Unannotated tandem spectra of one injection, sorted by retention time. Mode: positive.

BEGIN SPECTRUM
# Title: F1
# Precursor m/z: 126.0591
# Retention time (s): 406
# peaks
41.040,"15.91"
42.035,"15.91"
43.018,"15.91"
44.015,"6.82"
49.031,"6.82"
52.019,"6.82"
53.040,"15.91"
53.906,"6.82"
55.055,"7.95"
56.051,"15.91"
57.978,"6.82"
59.012,"6.82"
66.060,"6.82"
68.052,"15.91"
69.033,"23.86"
70.067,"7.95"
71.892,"6.82"
73.031,"7.95"
75.949,"6.82"
76.088,"6.82"
78.036,"7.95"
79.018,"6.82"
80.054,"15.91"
81.015,"7.95"
82.034,"6.82"
83.036,"6.82"
84.051,"23.86"
96.045,"100.00"
END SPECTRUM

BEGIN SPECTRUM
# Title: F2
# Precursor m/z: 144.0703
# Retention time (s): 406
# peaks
41.038,"27.81"
43.020,"55.62"
44.014,"41.72"
45.035,"27.81"
53.040,"55.62"
54.036,"27.81"
55.020,"99.02"
57.033,"27.81"
68.047,"13.90"
69.033,"100.00"
70.032,"27.81"
71.056,"27.81"
72.050,"41.72"
79.022,"13.90"
80.049,"27.81"
81.037,"55.62"
82.031,"41.72"
83.019,"27.81"
84.048,"69.53"
86.058,"13.90"
96.051,"27.81"
97.038,"27.81"
98.023,"41.72"
99.045,"41.72"
101.025,"41.72"
109.031,"27.81"
126.039,"13.90"
140.026,"13.90"
END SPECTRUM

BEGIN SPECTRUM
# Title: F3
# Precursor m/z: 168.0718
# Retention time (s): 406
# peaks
43.019,"6.57"
69.035,"7.42"
81.035,"7.70"
96.048,"100.00"
138.058,"18.79"
END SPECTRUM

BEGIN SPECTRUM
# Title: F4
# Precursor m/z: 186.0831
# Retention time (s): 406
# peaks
41.039,"5.98"
43.019,"12.57"
53.039,"8.63"
55.019,"5.67"
56.049,"10.69"
60.047,"6.94"
61.030,"5.53"
68.051,"9.63"
69.036,"17.21"
70.067,"14.36"
72.045,"4.41"
80.051,"11.30"
81.034,"21.39"
82.031,"4.59"
83.015,"6.70"
84.047,"27.34"
96.047,"100.00"
97.031,"24.48"
98.064,"30.13"
99.046,"6.01"
108.046,"4.73"
109.030,"17.09"
114.058,"5.55"
126.060,"33.50"
138.059,"83.25"
144.070,"32.84"
END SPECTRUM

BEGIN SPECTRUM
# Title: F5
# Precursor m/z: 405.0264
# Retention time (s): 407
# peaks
69.035,"9.22"
84.048,"11.07"
96.048,"34.99"
97.031,"100.00"
98.062,"10.00"
109.031,"9.44"
126.058,"10.99"
138.061,"38.65"
144.071,"15.48"
END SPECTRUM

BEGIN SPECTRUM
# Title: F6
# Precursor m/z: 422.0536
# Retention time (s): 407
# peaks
97.031,"100.00"
END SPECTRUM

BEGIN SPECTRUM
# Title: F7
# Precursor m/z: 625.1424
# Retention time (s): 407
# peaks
97.031,"9.24"
138.059,"8.87"
168.072,"8.34"
186.083,"17.50"
204.094,"100.00"
405.026,"10.71"
END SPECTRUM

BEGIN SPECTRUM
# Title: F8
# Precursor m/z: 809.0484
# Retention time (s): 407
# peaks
97.031,"32.13"
138.058,"6.23"
168.074,"9.36"
186.085,"14.69"
204.094,"82.13"
274.982,"10.81"
292.989,"10.72"
307.045,"6.32"
405.026,"100.00"
484.997,"19.93"
809.049,"18.57"
END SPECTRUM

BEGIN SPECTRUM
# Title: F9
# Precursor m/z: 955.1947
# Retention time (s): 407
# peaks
348.086,"100.00"
END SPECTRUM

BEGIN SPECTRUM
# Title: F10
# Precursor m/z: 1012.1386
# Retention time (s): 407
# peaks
186.079,"4.95"
204.094,"100.00"
348.086,"11.91"
405.020,"4.13"
608.117,"26.71"
809.045,"78.03"
END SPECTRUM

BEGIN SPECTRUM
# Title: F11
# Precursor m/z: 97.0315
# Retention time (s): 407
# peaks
41.039,"100.00"
42.036,"100.00"
43.007,"42.85"
45.949,"42.85"
50.943,"42.85"
54.057,"42.85"
56.024,"50.00"
58.966,"42.85"
59.070,"50.00"
59.956,"42.85"
60.971,"42.85"
69.043,"50.00"
72.083,"42.85"
74.084,"42.85"
75.030,"42.85"
75.907,"42.85"
78.921,"42.85"
79.040,"42.85"
80.042,"42.85"
86.057,"42.85"
87.089,"42.85"
87.937,"42.85"
88.084,"42.85"
88.928,"42.85"
89.051,"42.85"
89.937,"42.85"
91.044,"42.85"
97.031,"50.00"
END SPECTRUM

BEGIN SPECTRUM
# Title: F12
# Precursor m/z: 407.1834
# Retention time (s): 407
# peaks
84.046,"11.10"
96.048,"8.47"
126.060,"53.86"
138.059,"100.00"
144.070,"26.15"
168.070,"32.57"
186.083,"24.93"
204.094,"28.49"
END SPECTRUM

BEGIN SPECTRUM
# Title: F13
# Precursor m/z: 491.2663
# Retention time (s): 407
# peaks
60.046,"8.27"
83.887,"4.14"
84.048,"12.40"
97.031,"4.14"
98.062,"8.27"
114.059,"4.14"
126.058,"55.03"
127.043,"4.14"
138.061,"100.00"
142.059,"4.14"
144.070,"20.67"
147.119,"8.27"
150.058,"4.14"
152.968,"4.14"
168.076,"20.67"
169.943,"4.14"
170.849,"4.14"
184.072,"4.14"
186.089,"20.67"
196.044,"4.14"
200.082,"4.14"
204.090,"35.03"
213.083,"4.14"
226.961,"4.14"
261.166,"4.14"
271.709,"8.27"
362.215,"12.40"
491.263,"27.66"
END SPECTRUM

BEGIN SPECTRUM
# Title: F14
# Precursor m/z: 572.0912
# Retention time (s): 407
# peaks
47.933,"6.68"
51.004,"6.68"
82.937,"6.68"
97.030,"85.06"
98.067,"6.68"
126.060,"13.35"
138.055,"100.00"
153.870,"6.68"
168.074,"33.40"
197.914,"6.68"
202.103,"6.68"
214.122,"6.68"
230.796,"6.68"
236.163,"6.68"
246.039,"6.68"
278.180,"6.68"
307.051,"13.35"
377.815,"6.68"
395.369,"6.68"
403.658,"6.68"
404.992,"6.68"
491.251,"6.68"
500.420,"6.68"
506.695,"6.68"
528.293,"6.68"
533.007,"6.68"
541.905,"6.68"
550.883,"6.68"
END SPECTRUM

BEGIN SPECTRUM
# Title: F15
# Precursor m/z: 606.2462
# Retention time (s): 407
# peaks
56.987,"33.33"
67.092,"33.33"
78.921,"33.33"
105.059,"33.33"
110.075,"33.33"
131.000,"33.33"
138.055,"100.00"
146.033,"33.33"
161.205,"33.33"
174.103,"33.33"
202.085,"66.65"
204.092,"66.65"
205.099,"33.33"
210.003,"33.33"
238.063,"33.33"
251.032,"33.33"
279.912,"33.33"
291.264,"66.65"
314.007,"33.33"
316.015,"33.33"
353.247,"33.33"
361.948,"33.33"
374.985,"33.33"
403.176,"33.33"
407.414,"33.33"
411.463,"33.33"
416.324,"33.33"
471.771,"33.33"
END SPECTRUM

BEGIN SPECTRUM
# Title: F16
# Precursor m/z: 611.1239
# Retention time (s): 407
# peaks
126.061,"11.11"
138.061,"21.96"
139.062,"18.52"
141.073,"7.41"
144.070,"11.11"
145.072,"11.11"
168.077,"20.54"
169.074,"18.52"
170.075,"11.11"
171.077,"7.41"
186.081,"30.79"
187.089,"23.55"
188.084,"14.82"
189.093,"14.82"
204.094,"100.00"
205.097,"97.27"
206.105,"18.52"
207.094,"22.67"
281.049,"7.41"
355.072,"7.41"
356.097,"7.41"
408.186,"11.11"
416.057,"7.41"
593.194,"7.41"
END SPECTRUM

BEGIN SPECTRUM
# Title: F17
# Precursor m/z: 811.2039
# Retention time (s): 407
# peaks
138.059,"4.25"
168.072,"7.17"
186.081,"14.99"
204.094,"100.00"
405.023,"7.68"
407.184,"9.38"
END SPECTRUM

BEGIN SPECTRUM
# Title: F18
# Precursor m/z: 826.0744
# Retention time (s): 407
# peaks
97.030,"12.32"
292.991,"4.83"
405.026,"81.64"
484.997,"21.08"
809.046,"100.00"
END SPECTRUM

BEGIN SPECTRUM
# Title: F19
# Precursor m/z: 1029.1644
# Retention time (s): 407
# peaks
204.094,"46.09"
405.029,"6.29"
608.114,"37.04"
809.046,"100.00"
1012.137,"14.95"
END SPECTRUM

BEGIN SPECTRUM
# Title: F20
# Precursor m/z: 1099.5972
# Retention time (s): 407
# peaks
134.964,"7.15"
204.092,"23.17"
211.194,"7.15"
608.104,"20.28"
809.046,"100.00"
849.006,"7.15"
1012.141,"14.31"
END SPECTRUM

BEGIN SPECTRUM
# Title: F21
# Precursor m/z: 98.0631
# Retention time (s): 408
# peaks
40.020,"33.86"
41.041,"33.86"
42.038,"50.83"
43.032,"16.93"
44.002,"14.51"
46.914,"14.51"
47.972,"14.51"
50.022,"14.51"
51.030,"14.51"
52.938,"14.51"
53.043,"33.86"
54.036,"100.00"
56.083,"14.51"
56.966,"50.83"
61.897,"14.51"
70.071,"14.51"
73.964,"14.51"
74.099,"14.51"
74.948,"14.51"
78.043,"14.51"
81.049,"50.83"
86.964,"14.51"
93.895,"14.51"
94.911,"14.51"
98.062,"33.86"
END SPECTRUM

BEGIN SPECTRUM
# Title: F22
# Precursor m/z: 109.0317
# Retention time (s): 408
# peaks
40.920,"42.85"
47.914,"42.85"
51.023,"50.00"
52.061,"42.85"
53.042,"100.00"
54.042,"42.85"
55.023,"42.85"
55.972,"42.85"
62.997,"42.85"
69.974,"42.85"
73.938,"50.00"
79.044,"42.85"
81.039,"50.00"
82.953,"42.85"
84.016,"42.85"
85.918,"42.85"
87.904,"42.85"
88.986,"42.85"
91.862,"50.00"
92.049,"50.00"
94.024,"42.85"
END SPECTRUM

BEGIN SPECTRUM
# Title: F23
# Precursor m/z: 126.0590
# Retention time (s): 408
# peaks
41.040,"30.30"
42.037,"10.10"
43.019,"20.19"
44.016,"10.10"
51.025,"20.19"
52.032,"8.65"
53.039,"50.49"
54.010,"8.65"
55.056,"10.10"
56.048,"30.30"
56.968,"8.65"
58.979,"8.65"
59.954,"8.65"
62.034,"8.65"
66.036,"8.65"
68.052,"20.19"
69.056,"20.19"
70.068,"10.10"
70.888,"8.65"
78.032,"10.10"
80.054,"20.19"
81.036,"20.19"
84.049,"40.38"
96.045,"100.00"
97.055,"10.10"
98.060,"10.10"
101.892,"10.10"
113.075,"10.10"
END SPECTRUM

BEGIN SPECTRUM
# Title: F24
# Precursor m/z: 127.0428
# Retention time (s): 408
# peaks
41.039,"28.56"
41.964,"28.56"
43.018,"33.33"
43.990,"28.56"
44.992,"28.56"
46.029,"28.56"
49.960,"28.56"
52.007,"28.56"
53.039,"66.65"
55.018,"66.65"
55.894,"28.56"
57.932,"28.56"
58.896,"28.56"
59.052,"28.56"
61.930,"28.56"
63.024,"66.65"
68.027,"33.33"
70.069,"28.56"
71.016,"28.56"
72.089,"28.56"
75.935,"28.56"
76.100,"28.56"
79.056,"28.56"
80.050,"28.56"
81.035,"100.00"
96.048,"66.65"
97.051,"33.33"
109.035,"33.33"
END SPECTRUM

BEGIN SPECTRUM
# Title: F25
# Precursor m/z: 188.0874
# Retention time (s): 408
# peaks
43.019,"100.00"
44.014,"50.00"
49.949,"50.00"
53.939,"50.00"
69.031,"50.00"
70.068,"100.00"
72.086,"50.00"
83.013,"50.00"
84.055,"100.00"
85.047,"50.00"
96.048,"50.00"
97.067,"50.00"
98.061,"100.00"
99.043,"50.00"
100.077,"50.00"
114.056,"100.00"
121.905,"42.85"
123.053,"42.85"
123.961,"42.85"
125.065,"50.00"
126.058,"100.00"
133.163,"50.00"
140.063,"100.00"
141.160,"50.00"
146.077,"50.00"
160.854,"50.00"
170.082,"50.00"
183.870,"50.00"
END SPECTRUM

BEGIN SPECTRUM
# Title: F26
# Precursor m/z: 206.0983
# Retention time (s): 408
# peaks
53.040,"6.55"
55.056,"4.15"
56.052,"4.15"
60.045,"14.99"
68.050,"6.82"
69.038,"15.81"
70.068,"6.88"
72.045,"5.72"
80.054,"15.15"
81.034,"14.10"
83.039,"6.90"
84.048,"29.66"
86.053,"4.15"
96.048,"73.68"
97.031,"24.73"
98.061,"53.56"
99.049,"4.15"
100.070,"4.69"
108.046,"10.70"
109.030,"23.60"
126.058,"43.02"
127.042,"4.53"
128.062,"4.15"
138.059,"100.00"
140.065,"10.19"
144.072,"27.83"
146.074,"9.55"
END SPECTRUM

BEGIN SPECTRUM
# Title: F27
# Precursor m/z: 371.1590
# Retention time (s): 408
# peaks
57.071,"10.45"
60.046,"20.90"
71.089,"20.90"
74.925,"10.45"
81.038,"10.45"
83.048,"10.45"
84.046,"31.35"
96.048,"31.35"
97.030,"62.94"
98.064,"20.90"
100.082,"10.45"
101.060,"31.35"
108.048,"20.90"
109.032,"20.90"
111.047,"20.90"
120.968,"20.90"
123.064,"20.90"
126.058,"41.80"
127.046,"10.45"
129.060,"31.35"
130.056,"10.45"
136.067,"20.90"
138.059,"100.00"
144.068,"41.80"
150.057,"20.90"
168.077,"31.35"
179.031,"20.90"
186.083,"52.25"
END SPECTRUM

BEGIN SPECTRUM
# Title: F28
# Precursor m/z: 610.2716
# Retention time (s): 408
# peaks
126.060,"4.39"
138.055,"15.10"
139.064,"4.22"
144.073,"11.17"
168.068,"18.85"
170.075,"4.22"
186.083,"44.95"
187.085,"15.83"
188.088,"14.26"
204.094,"100.00"
205.099,"36.84"
206.099,"47.05"
355.085,"5.27"
407.184,"7.94"
592.174,"4.03"
END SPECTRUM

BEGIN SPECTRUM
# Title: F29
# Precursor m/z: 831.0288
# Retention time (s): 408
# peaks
186.085,"5.30"
204.096,"11.56"
205.103,"4.24"
206.097,"4.24"
427.013,"100.00"
831.035,"12.98"
END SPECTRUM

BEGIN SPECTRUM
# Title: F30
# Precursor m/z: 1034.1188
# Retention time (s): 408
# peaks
427.007,"29.13"
630.098,"27.49"
831.039,"100.00"
END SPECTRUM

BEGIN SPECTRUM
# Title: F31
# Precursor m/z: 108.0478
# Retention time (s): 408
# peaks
40.067,"17.14"
43.010,"17.14"
43.990,"17.14"
44.952,"17.14"
45.057,"17.14"
45.995,"17.14"
46.926,"17.14"
48.063,"17.14"
49.995,"17.14"
51.967,"17.14"
53.043,"39.99"
54.037,"17.14"
55.032,"17.14"
56.958,"17.14"
58.887,"17.14"
60.048,"17.14"
60.899,"17.14"
61.050,"17.14"
63.002,"17.14"
65.011,"17.14"
66.892,"17.14"
68.101,"17.14"
68.976,"17.14"
71.035,"17.14"
73.056,"17.14"
78.041,"39.99"
80.051,"79.98"
81.050,"100.00"
END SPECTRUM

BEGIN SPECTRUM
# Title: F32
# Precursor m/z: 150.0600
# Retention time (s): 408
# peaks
42.034,"21.42"
43.016,"25.00"
45.987,"21.42"
48.926,"21.42"
52.021,"21.42"
53.040,"50.00"
54.992,"21.42"
56.050,"100.00"
58.039,"21.42"
59.993,"21.42"
61.013,"50.00"
63.054,"21.42"
63.953,"21.42"
65.036,"25.00"
66.043,"25.00"
67.039,"25.00"
70.069,"25.00"
81.031,"25.00"
84.046,"50.00"
92.041,"25.00"
94.042,"25.00"
108.048,"21.42"
108.908,"75.00"
109.014,"25.00"
109.933,"21.42"
110.061,"21.42"
121.032,"25.00"
122.064,"25.00"
END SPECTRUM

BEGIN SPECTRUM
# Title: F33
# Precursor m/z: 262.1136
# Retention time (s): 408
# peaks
43.054,"7.45"
46.067,"7.45"
56.048,"7.45"
69.034,"7.45"
70.029,"14.89"
71.075,"14.89"
74.027,"22.34"
76.040,"14.89"
84.047,"62.74"
85.954,"7.45"
86.100,"37.23"
87.047,"22.34"
88.041,"22.34"
96.048,"7.45"
98.964,"7.45"
101.075,"7.45"
102.059,"7.45"
109.030,"7.45"
115.044,"7.45"
116.029,"7.45"
126.060,"7.45"
130.056,"60.45"
133.067,"14.89"
142.038,"14.89"
147.081,"22.34"
154.091,"14.89"
182.056,"14.89"
184.975,"100.00"
END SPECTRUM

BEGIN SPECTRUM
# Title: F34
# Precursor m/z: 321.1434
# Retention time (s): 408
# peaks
74.006,"20.00"
82.066,"20.00"
84.048,"79.98"
88.042,"39.99"
100.026,"39.99"
101.027,"20.00"
128.072,"39.99"
129.017,"100.00"
130.056,"60.01"
131.016,"20.00"
136.038,"20.00"
142.044,"20.00"
146.032,"20.00"
152.036,"20.00"
156.067,"39.99"
157.010,"39.99"
165.020,"20.00"
173.895,"20.00"
175.020,"39.99"
177.036,"20.00"
183.026,"20.00"
186.031,"20.00"
201.036,"20.00"
209.077,"20.00"
211.028,"39.99"
212.010,"20.00"
229.111,"20.00"
235.845,"20.00"
END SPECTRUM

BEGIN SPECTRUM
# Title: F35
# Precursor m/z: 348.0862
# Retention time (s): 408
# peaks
136.067,"100.00"
END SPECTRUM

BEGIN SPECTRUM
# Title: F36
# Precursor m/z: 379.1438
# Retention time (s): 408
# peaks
136.067,"100.00"
END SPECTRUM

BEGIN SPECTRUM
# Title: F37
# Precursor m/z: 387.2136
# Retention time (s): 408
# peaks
60.047,"13.55"
69.088,"13.55"
70.071,"13.55"
84.047,"13.55"
85.963,"13.55"
104.099,"13.55"
125.149,"13.55"
156.190,"13.55"
158.100,"13.55"
162.797,"13.55"
175.130,"40.65"
184.085,"40.65"
206.155,"13.55"
208.255,"13.55"
243.065,"11.61"
243.727,"11.61"
246.789,"11.61"
248.020,"11.61"
249.137,"11.61"
254.173,"13.55"
272.179,"100.00"
275.104,"13.55"
279.757,"13.55"
287.204,"13.55"
307.963,"13.55"
325.116,"13.55"
340.319,"13.55"
387.213,"13.55"
END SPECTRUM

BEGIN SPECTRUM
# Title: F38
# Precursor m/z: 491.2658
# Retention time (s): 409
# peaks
129.109,"100.00"
147.112,"100.00"
154.102,"50.00"
155.091,"50.00"
158.151,"50.00"
159.084,"100.00"
178.837,"50.00"
184.070,"50.00"
187.039,"50.00"
204.140,"100.00"
213.110,"50.00"
216.081,"50.00"
231.053,"100.00"
234.120,"50.00"
244.111,"50.00"
247.040,"50.00"
248.835,"50.00"
261.166,"100.00"
270.117,"50.00"
270.977,"50.00"
272.193,"50.00"
288.126,"100.00"
290.114,"50.00"
291.202,"50.00"
362.221,"100.00"
368.177,"100.00"
386.190,"100.00"
455.248,"100.00"
END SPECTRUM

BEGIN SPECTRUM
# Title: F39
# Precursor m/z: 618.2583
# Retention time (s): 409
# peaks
43.012,"50.00"
50.020,"50.00"
55.934,"50.00"
77.922,"50.00"
85.060,"50.00"
93.017,"50.00"
109.943,"50.00"
129.106,"50.00"
230.097,"50.00"
262.913,"50.00"
270.080,"50.00"
299.732,"50.00"
351.179,"50.00"
362.204,"50.00"
387.268,"50.00"
403.492,"50.00"
415.152,"50.00"
427.213,"50.00"
439.866,"50.00"
457.756,"50.00"
473.204,"50.00"
491.263,"100.00"
513.259,"50.00"
515.617,"50.00"
572.898,"50.00"
577.428,"50.00"
577.915,"50.00"
600.559,"50.00"
END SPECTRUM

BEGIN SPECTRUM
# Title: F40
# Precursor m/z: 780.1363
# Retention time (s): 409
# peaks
84.048,"8.33"
116.091,"8.33"
147.081,"8.33"
168.074,"8.33"
186.083,"25.00"
204.096,"100.00"
204.196,"8.33"
208.042,"8.33"
231.964,"8.33"
239.168,"8.33"
248.131,"8.33"
248.902,"8.33"
250.020,"8.33"
250.209,"8.33"
304.856,"8.33"
327.258,"8.33"
376.099,"8.33"
379.155,"8.33"
385.428,"8.33"
387.783,"8.33"
404.102,"8.33"
405.032,"8.33"
407.417,"8.33"
429.759,"8.33"
453.209,"8.33"
484.171,"8.33"
502.235,"8.33"
646.069,"16.66"
END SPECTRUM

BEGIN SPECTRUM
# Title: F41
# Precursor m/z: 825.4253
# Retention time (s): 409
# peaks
58.933,"5.68"
79.081,"5.68"
97.033,"11.35"
129.896,"5.68"
160.993,"5.68"
180.841,"5.68"
204.094,"11.35"
251.142,"5.68"
254.868,"5.68"
259.128,"5.68"
266.015,"5.68"
274.978,"5.68"
293.003,"5.68"
307.031,"5.68"
340.200,"5.68"
360.778,"5.68"
367.135,"5.68"
372.657,"5.68"
376.124,"11.35"
378.964,"5.68"
397.720,"5.68"
405.023,"77.98"
484.997,"22.71"
501.064,"11.35"
696.999,"11.35"
727.445,"28.37"
809.046,"73.54"
825.430,"100.00"
END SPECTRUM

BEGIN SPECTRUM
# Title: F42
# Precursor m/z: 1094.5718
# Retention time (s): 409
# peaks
53.900,"7.39"
57.963,"7.39"
62.890,"7.39"
76.035,"7.39"
189.894,"14.78"
234.077,"7.39"
276.095,"7.39"
283.174,"7.39"
295.230,"7.39"
351.069,"7.39"
359.292,"7.39"
405.021,"14.78"
440.668,"7.39"
448.536,"7.39"
486.317,"7.39"
540.234,"7.39"
555.676,"7.39"
558.416,"7.39"
564.366,"7.39"
671.043,"7.39"
710.825,"7.39"
714.772,"7.39"
725.759,"7.39"
727.449,"7.39"
742.004,"7.39"
809.070,"14.78"
825.434,"22.18"
1094.574,"100.00"
END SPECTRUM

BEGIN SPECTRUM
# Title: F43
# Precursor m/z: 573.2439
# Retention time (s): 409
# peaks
74.062,"66.65"
74.969,"33.33"
104.127,"33.33"
105.046,"33.33"
107.003,"33.33"
132.155,"33.33"
225.095,"33.33"
266.737,"33.33"
273.119,"100.00"
280.715,"66.65"
291.118,"33.33"
348.070,"33.33"
400.840,"28.56"
401.197,"28.56"
402.175,"28.56"
402.908,"28.56"
404.413,"28.56"
405.159,"28.56"
408.231,"28.56"
416.485,"33.33"
423.168,"33.33"
426.116,"33.33"
428.039,"33.33"
445.149,"33.33"
460.198,"33.33"
483.201,"33.33"
530.311,"33.33"
555.252,"66.65"
END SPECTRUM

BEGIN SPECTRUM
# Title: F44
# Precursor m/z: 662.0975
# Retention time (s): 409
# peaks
296.969,"4.12"
329.025,"4.12"
427.010,"100.00"
END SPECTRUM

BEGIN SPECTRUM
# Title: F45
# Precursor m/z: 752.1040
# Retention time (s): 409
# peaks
136.065,"23.82"
348.084,"100.00"
END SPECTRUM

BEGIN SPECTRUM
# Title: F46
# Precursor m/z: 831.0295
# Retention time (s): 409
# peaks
427.010,"100.00"
831.039,"13.77"
END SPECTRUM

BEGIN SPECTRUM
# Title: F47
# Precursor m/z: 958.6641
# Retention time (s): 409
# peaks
138.055,"16.60"
186.085,"16.60"
200.257,"16.60"
204.096,"100.00"
211.915,"16.60"
348.084,"16.60"
349.091,"24.90"
388.694,"8.30"
392.766,"8.30"
399.802,"8.30"
399.934,"8.30"
400.480,"8.30"
400.950,"8.30"
404.789,"8.30"
425.055,"8.30"
427.016,"33.20"
428.059,"8.30"
429.013,"8.30"
442.963,"8.30"
456.503,"16.60"
524.067,"16.60"
525.087,"16.60"
542.098,"24.90"
624.839,"16.60"
646.073,"16.60"
664.144,"86.18"
831.051,"16.60"
846.997,"66.41"
END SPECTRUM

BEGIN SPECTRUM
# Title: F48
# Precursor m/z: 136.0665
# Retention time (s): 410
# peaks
65.016,"6.18"
67.029,"8.20"
92.028,"22.85"
94.041,"13.88"
109.054,"10.50"
119.039,"100.00"
136.065,"41.89"
END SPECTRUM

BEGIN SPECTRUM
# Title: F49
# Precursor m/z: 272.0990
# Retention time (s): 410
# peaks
50.918,"10.99"
67.066,"10.99"
68.053,"10.99"
69.075,"10.99"
70.069,"32.98"
75.028,"32.98"
84.079,"10.99"
92.031,"21.98"
95.064,"10.99"
102.013,"21.98"
103.949,"10.99"
107.058,"21.98"
108.004,"10.99"
109.023,"10.99"
110.890,"10.99"
119.041,"43.97"
123.061,"32.98"
124.059,"10.99"
125.071,"32.98"
136.067,"21.98"
151.057,"100.00"
153.072,"97.12"
153.950,"10.99"
169.072,"43.97"
171.025,"10.99"
179.061,"32.98"
181.988,"21.98"
197.060,"76.42"
END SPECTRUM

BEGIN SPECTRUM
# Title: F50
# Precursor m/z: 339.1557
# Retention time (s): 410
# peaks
44.934,"6.50"
59.052,"6.50"
75.036,"6.50"
84.048,"13.00"
96.047,"13.00"
97.033,"13.00"
108.045,"13.00"
108.876,"6.50"
110.039,"6.50"
112.043,"13.00"
113.039,"6.50"
115.090,"6.50"
116.074,"6.50"
119.033,"6.50"
126.063,"13.00"
127.040,"6.50"
131.055,"6.50"
133.954,"6.50"
136.064,"100.00"
138.059,"26.00"
142.980,"6.50"
144.070,"19.51"
155.089,"19.51"
167.084,"13.00"
181.071,"19.51"
208.099,"13.00"
217.139,"13.00"
291.175,"13.00"
END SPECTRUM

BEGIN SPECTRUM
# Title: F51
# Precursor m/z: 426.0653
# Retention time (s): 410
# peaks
97.033,"12.84"
136.065,"100.00"
END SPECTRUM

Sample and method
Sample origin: Homo sapiens
Acquired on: ABI Sciex 6600 TripleTOF
Material: breast cancer cells
Strain: MCF-7
Genotype: wild type
Run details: chromatography: Reversed phase; ACQUITY UPLC BEH Amide (100 x 2.1mm,1.7um)
Study: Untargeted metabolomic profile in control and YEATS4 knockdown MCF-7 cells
